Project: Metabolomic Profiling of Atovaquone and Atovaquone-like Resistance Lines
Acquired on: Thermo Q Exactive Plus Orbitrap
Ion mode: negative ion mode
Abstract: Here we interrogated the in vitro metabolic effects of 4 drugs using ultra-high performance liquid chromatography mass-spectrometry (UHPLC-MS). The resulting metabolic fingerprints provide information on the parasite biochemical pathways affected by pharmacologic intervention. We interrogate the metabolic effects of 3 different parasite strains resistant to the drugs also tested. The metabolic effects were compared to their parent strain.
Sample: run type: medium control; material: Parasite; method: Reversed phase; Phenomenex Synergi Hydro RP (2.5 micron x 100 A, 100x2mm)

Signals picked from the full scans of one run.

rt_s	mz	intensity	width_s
820	198.918	3.3e5	9
820	440.132	2.5e5	11
820	412.844	2.2e5	12
820	178.913	1.8e5	8
820	197.921	1.0e5	8
820	874.855	8.8e4	9
820	538.099	4.0e5	7
820	578.072	2.4e5	6
820	636.067	1.5e5	6
820	747.133	1.3e5	9
821	130.087	1.9e5	5
821	219.562	1.8e5	6
821	820.223	1.4e5	12
821	112.986	9.1e4	2
822	194.893	1.6e5	5
822	194.961	1.2e5	5
823	194.976	1.7e5	9
824	139.971	2.9e5	9
824	194.901	2.2e5	4
824	184.974	1.6e5	13
824	120.994	1.0e5	9
825	142.963	2.1e5	11
826	145.992	2.7e5	6
826	194.899	1.0e5	4
827	287.949	2.2e5	6
827	260.839	1.1e5	14
827	197.885	8.9e4	10
827	234.976	5.0e5	49
827	254.949	3.0e5	15
827	141.056	2.5e5	34
827	203.056	2.2e5	11
827	218.905	2.0e5	18
827	165.019	1.2e5	11
827	198.991	1.0e5	10
828	191.093	3.3e5	7
828	131.071	3.3e5	21
828	170.943	3.0e5	5
828	332.008	2.1e5	6
828	166.965	1.1e5	7
828	154.966	6.6e5	7
